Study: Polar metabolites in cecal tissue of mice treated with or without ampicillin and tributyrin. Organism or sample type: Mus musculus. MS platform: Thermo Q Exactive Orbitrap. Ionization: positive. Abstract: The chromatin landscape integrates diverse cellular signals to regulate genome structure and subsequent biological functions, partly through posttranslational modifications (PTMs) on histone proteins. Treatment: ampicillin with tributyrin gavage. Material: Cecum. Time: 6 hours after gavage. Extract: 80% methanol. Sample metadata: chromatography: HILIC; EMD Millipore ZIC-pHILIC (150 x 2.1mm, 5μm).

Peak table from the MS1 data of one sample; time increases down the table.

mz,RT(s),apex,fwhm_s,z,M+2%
445.113,391,1.4e5,17,-,-
146.063,393,9.1e4,24,-,-
195.088,393,7.3e4,95,-,-
137.046,394,6.2e5,21,1,-
99.055,394,2.7e5,30,-,-
217.064,394,1.0e5,45,-,-
189.069,394,9.0e4,39,-,-
554.326,395,7.7e5,28,-,-
597.287,395,2.0e5,19,1,-
562.250,395,1.2e5,15,-,-
81.045,396,1.5e5,17,-,-
114.055,396,6.8e4,54,-,-
338.123,396,6.8e4,21,-,-
464.283,397,1.2e5,17,1,-
519.113,399,5.6e5,20,1,6
572.337,399,4.6e5,34,1,-
570.322,399,8.8e4,39,1,-
548.300,399,7.4e4,19,-,-
60.081,400,1.1e5,118,-,-
256.166,400,9.9e4,120,-,-
286.103,400,9.5e4,19,-,-
552.310,400,1.4e5,24,1,-
544.197,400,9.1e4,22,1,-
238.253,402,3.9e5,54,-,-
152.071,402,3.0e5,22,-,-
306.148,402,2.4e5,20,-,-
206.081,402,1.8e5,15,-,-
154.061,402,9.1e4,19,-,-
610.213,402,1.1e5,19,1,-
111.044,404,2.3e5,19,-,-
142.086,404,8.7e4,106,-,-
430.316,404,7.0e4,19,-,-
247.167,404,6.9e4,47,-,-
549.320,404,3.3e5,65,1,-
478.262,404,2.0e5,20,1,-
460.252,404,8.6e4,20,-,-
304.212,406,1.2e5,17,-,-
369.166,406,7.8e4,20,-,-
98.060,406,7.0e4,64,-,-
533.129,408,8.4e4,19,1,-
229.118,409,2.6e5,28,1,-
174.076,409,7.7e4,39,-,-
767.457,410,1.7e5,26,-,-
781.473,410,1.6e5,71,-,-
552.208,410,7.3e4,17,1,-
90.055,411,5.6e5,19,-,-
72.974,411,2.0e5,11,-,-
248.113,411,1.5e5,34,-,-
441.373,412,7.4e5,69,1,6
599.394,412,3.9e5,71,1,11
558.304,412,1.7e5,45,-,-
581.383,412,1.0e5,86,1,-
240.102,413,4.7e5,17,-,-
423.362,413,3.1e5,54,1,-
251.102,413,8.1e4,17,-,-
617.404,413,2.1e5,73,-,-
635.415,413,1.9e5,71,1,-
782.476,413,7.7e4,69,-,-
213.123,415,2.3e5,47,-,-
379.295,415,1.9e5,32,-,-
111.055,415,1.4e5,247,-,-
761.302,415,5.1e5,19,1,12
503.118,415,4.7e5,17,1,7
605.441,415,1.2e5,45,1,-
428.301,417,1.2e5,21,-,-
182.081,417,1.0e5,41,-,-
241.105,417,1.0e5,19,-,-
192.087,417,1.0e5,49,-,-
270.096,417,6.9e4,30,-,-
618.408,417,8.5e4,65,-,-
229.155,419,7.7e5,37,1,-
170.117,419,5.3e5,28,-,-
188.128,419,3.5e5,32,1,-
276.196,419,3.3e5,142,-,-
199.144,419,1.4e5,32,-,-
270.155,419,1.3e5,17,-,-
318.155,419,7.5e4,19,-,-
433.134,421,1.2e5,19,-,-
253.128,421,9.2e4,21,-,-
219.134,421,6.9e4,23,-,-
496.273,421,2.1e5,45,1,-
455.116,421,1.0e5,23,-,-
61.040,422,4.9e5,95,-,-
309.087,422,3.0e5,15,1,-
367.143,422,1.7e5,19,1,-
172.097,422,1.7e5,75,-,-
190.144,422,1.4e5,24,-,-
158.154,422,9.4e4,88,-,-
70.065,422,9.4e4,41,-,-
162.076,422,8.4e4,32,-,-
277.199,422,6.9e4,135,-,-
679.384,423,1.7e5,19,1,9
739.297,423,1.1e5,24,1,-
801.396,423,1.1e5,36,-,-
541.328,423,1.0e5,21,-,-
692.261,423,9.9e4,28,1,-
180.088,424,3.0e5,17,-,-
237.135,424,2.2e5,19,-,-
127.039,424,9.0e4,86,-,-
143.154,424,7.5e4,80,-,-
